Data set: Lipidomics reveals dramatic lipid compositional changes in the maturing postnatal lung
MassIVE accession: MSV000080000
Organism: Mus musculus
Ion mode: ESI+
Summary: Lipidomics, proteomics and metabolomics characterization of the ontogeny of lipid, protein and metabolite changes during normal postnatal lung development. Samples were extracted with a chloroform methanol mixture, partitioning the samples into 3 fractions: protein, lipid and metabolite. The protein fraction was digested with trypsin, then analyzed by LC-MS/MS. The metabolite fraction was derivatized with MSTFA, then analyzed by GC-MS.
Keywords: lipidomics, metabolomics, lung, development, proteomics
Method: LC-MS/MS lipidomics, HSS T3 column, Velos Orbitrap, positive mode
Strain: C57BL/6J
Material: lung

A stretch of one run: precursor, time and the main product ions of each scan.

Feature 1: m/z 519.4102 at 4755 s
strong (>30%): 501.3992 502.5670
medium (5-30%): 181.0256 183.1378 195.1552 197.1840 221.1908 253.1790 320.9348 379.1808 407.3473 419.1647 443.3450 444.1977 445.2011 447.3866 459.2711 460.3157 461.3494 462.3462 473.4924 474.4253 475.5829 483.3727
weak (<5%): 291.2111 389.3275 446.1872 476.4030

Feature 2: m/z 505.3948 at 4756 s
strong (>30%): 283.1269 445.5338 487.4053 488.3764
medium (5-30%): 123.1034 181.1724 265.2454 298.2563 303.2644 307.1286 333.2906 337.2992 354.3657 361.0443 364.4079 375.2365 378.0915 386.3930 413.2486 417.4478 429.2906 431.3423 444.4731 446.4470 447.4269 471.3999 489.4279 497.5169

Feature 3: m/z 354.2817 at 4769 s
strong (>30%): 103.0336 175.0769 337.1556
medium (5-30%): 336.2256

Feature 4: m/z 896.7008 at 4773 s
strong (>30%): 183.9986 551.5283 575.5543 623.4459 879.7416
medium (5-30%): 293.2050 311.2054 549.5007 577.6185 595.3007 597.5939 599.5258 625.6909 811.6860 837.7031 838.6698 878.6864
weak (<5%): 313.3667 523.5837 552.4617 601.4711 651.6526 711.7313 713.7557 757.6990 799.8320 836.8551 861.7689

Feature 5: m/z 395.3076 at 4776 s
strong (>30%): 377.2520
medium (5-30%): 123.1237 207.1526 281.7715 307.1006 333.2890 335.2490 337.1772 359.2895 360.2643 378.2602
weak (<5%): 139.0939 141.1379 149.1928 151.0565 153.0939 165.1702 181.2267 183.1799 189.0103 201.0964 224.1631 251.2221 264.2139 339.0938 350.3127 351.2720 353.3960

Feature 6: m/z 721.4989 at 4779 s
strong (>30%): 183.9878 703.6555
medium (5-30%): 185.0303 337.2375 465.3303 483.3879 497.4370 535.2167 537.6047 551.6476 580.6083 591.3817 595.6500 597.5953 631.4565 645.3840 661.5072 663.5807 702.6193
weak (<5%): 267.1899 447.2852 459.3916 469.3497 479.3754 491.4036 538.8611 573.3893 704.5098

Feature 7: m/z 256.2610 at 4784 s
strong (>30%): 196.1282 238.2234 239.2086
medium (5-30%): 101.1333 128.0811 141.9624 153.0915 197.0776 198.0645 199.2111 210.1705 214.1329 228.2309
weak (<5%): 126.0843 139.1139 141.1006 154.1129 167.2117 169.1332 179.0520 181.1347 182.0173 193.1925 195.1742 202.1694 213.2717 215.0711 224.1936

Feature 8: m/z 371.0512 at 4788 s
strong (>30%): 328.9755 353.1054 355.1188
medium (5-30%): 128.9910 147.1042 195.0808 241.1429 259.2580 268.2560 269.0513 287.0570 295.0753 311.1267 313.1680 354.2230
weak (<5%): 106.0952 111.1359 161.0121 165.0129 183.0735 190.0360 225.1153 227.0815 239.0884 253.0166 288.3225 297.1505 356.0421

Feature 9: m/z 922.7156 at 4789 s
strong (>30%): 577.5216 837.6674 905.7748
medium (5-30%): 575.5696 576.6772 601.5455 603.5626 623.5461 625.5858 649.6215 887.7739 904.8701
weak (<5%): 223.1690 293.2013 295.1180 311.2137 313.2199 339.2390 537.7275 573.5360 589.5799 599.5287 602.5143 631.5817 686.5598 863.7472 864.7352 906.5056

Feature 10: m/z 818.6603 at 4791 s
strong (>30%): 184.0000
medium (5-30%): 185.0175 664.5541 678.5693 761.5662 776.4332 801.7504 802.7257
weak (<5%): 186.0597 548.6409 602.5929 634.7629 663.4238 689.5470 759.4371 760.5029 762.9045 783.9397

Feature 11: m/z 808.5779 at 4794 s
strong (>30%): 183.9906 749.5431 750.5388
medium (5-30%): 625.6053 667.5656 684.6919 748.8059 790.5986 791.6815
weak (<5%): 184.9267 392.3839 417.2173 535.4574 537.5760 552.3605 626.6441 683.6912 765.6030

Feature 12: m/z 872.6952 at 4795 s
strong (>30%): 183.9802 551.4940 575.4812 599.5186 855.7363
medium (5-30%): 185.1118 573.5741 577.4785 601.5800 687.6152 837.7010 854.6387
weak (<5%): 210.1219 261.1175 269.2166 287.2501 550.5925 552.6074 576.3894 600.3932 627.6194 701.5227 731.5197 743.8455 796.4496 813.3500

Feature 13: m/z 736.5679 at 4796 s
strong (>30%): 184.0719
medium (5-30%): 185.0755 186.0761
weak (<5%): 736.5585

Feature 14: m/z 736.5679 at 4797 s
strong (>30%): 184.0082 184.9683
medium (5-30%): 186.0096 718.6604
weak (<5%): 439.4560 480.4258 497.3717 551.6399 552.5800 595.6208 663.5969 676.4742 701.5946 719.4229 720.4091

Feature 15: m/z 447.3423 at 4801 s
strong (>30%): 141.0582 289.0596
medium (5-30%): 85.0780 99.0897 148.9339 307.0902
weak (<5%): 431.1088

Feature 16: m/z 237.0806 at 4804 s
strong (>30%): 116.9671 195.0342 196.0377
medium (5-30%): 117.9703 178.1217
weak (<5%): 90.9509 113.9541 123.1590 152.9886 188.2220 204.8999

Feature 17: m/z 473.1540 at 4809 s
strong (>30%): 195.0345 237.0812
medium (5-30%): 103.0747 116.9672 361.1536 417.2162
weak (<5%): 134.9767 167.1538 305.0933 325.1579 450.1681

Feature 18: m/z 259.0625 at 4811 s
strong (>30%): 199.1481 202.2235 241.2130
medium (5-30%): 109.1145 125.0946 136.0263 151.9172 161.1740 162.1677 174.9611 178.1587 181.1670 185.1614 187.1488 188.1084 200.1926 201.1286 203.1255 213.0731 214.1455 215.0758 216.2493 217.1418 230.1730 232.2040 240.1713
weak (<5%): 123.0648 186.1757

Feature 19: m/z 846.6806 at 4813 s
strong (>30%): 183.9718 573.4990 828.6815 829.7231
medium (5-30%): 185.0474 523.5048 547.5425 549.4980 551.5321 575.4834 577.6439 601.4502 661.7808 705.6464 786.5490 787.5975 788.5425 811.8218
weak (<5%): 185.9793 561.5320 603.6273 663.7814 664.4434 728.0983

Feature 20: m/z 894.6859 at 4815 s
strong (>30%): 183.9950 549.5425 835.5934 877.7770
medium (5-30%): 573.6018 575.6143 597.4885 599.4951 621.5922 623.6342 649.6317 709.5970 711.0454 711.7192 809.7616 810.6604 834.5511 836.6034 876.6945
weak (<5%): 311.2818 526.3773 578.2061 579.5132 593.7531 595.2191 818.8042 858.6611 859.8480

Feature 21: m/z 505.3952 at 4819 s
strong (>30%): 487.4064 488.2962
medium (5-30%): 269.1989 283.0915 348.3206 351.2568 363.2832 364.3551 368.2950 370.3440 387.4260 388.3093 417.1335 429.5127 432.3891 433.3427 443.3716 445.3560 447.1836 448.3219 449.4142 459.3873 462.5118 463.3561 469.2816 475.5320 489.1865 496.9751

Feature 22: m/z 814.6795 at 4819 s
strong (>30%): 183.9966
medium (5-30%): 185.0107 673.5293 796.6560
weak (<5%): 629.5757 755.6216 756.6124 771.5385 797.6605

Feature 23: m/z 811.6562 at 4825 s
strong (>30%): 183.9943 752.5374
medium (5-30%): 628.6306 751.5239 753.5508 793.6055
weak (<5%): 184.9402 538.5395 670.5894 769.4513 794.5491

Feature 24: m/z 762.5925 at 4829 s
strong (>30%): 183.9705 663.4237
medium (5-30%): 184.9369 607.4031 621.5763 744.5979
weak (<5%): 185.9592 664.2830 719.5646 745.5792

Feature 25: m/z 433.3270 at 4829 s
strong (>30%): 98.9836 149.0221
medium (5-30%): 208.9514 210.9483
weak (<5%): 212.9442 320.9167 322.9137 433.3251

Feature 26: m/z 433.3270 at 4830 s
strong (>30%): 127.0831 141.0702 275.0927 289.1040 320.9022 322.9269
medium (5-30%): 148.9506 208.9450 210.9219 293.2134 307.1655 318.9598 321.9044 373.1814 375.2332 387.2568 415.3946 416.2943 417.1290
weak (<5%): 142.0334 239.1483 287.8391 323.9264 345.0840 376.3255 377.3456 390.2119 398.2957

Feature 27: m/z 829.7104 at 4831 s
strong (>30%): 183.9998 811.7020
medium (5-30%): 688.6897 770.5443 771.5939
weak (<5%): 573.4653 769.7688 812.7026

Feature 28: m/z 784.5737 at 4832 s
strong (>30%): 184.0259 725.5519
medium (5-30%): 185.0315 601.6287 643.6496 724.5903 726.6068 766.5972 767.5994
weak (<5%): 483.4754 511.4361 528.4310 579.7205 654.6381 708.6815 749.8199

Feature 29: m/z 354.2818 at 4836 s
strong (>30%): 103.0450 175.0373 337.1729
medium (5-30%): 336.2823

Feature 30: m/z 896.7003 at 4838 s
strong (>30%): 183.9953 551.4994 623.5894 879.7678
medium (5-30%): 311.2303 549.6363 550.5118 575.5261 577.5234 597.5554 599.5111 601.5602 625.5901 811.6239 837.6373 838.6904 861.8031 878.7723
weak (<5%): 185.0442 293.2038 313.2664 552.4478 702.5909 711.6106 713.6171 756.4967 808.5059 836.6135
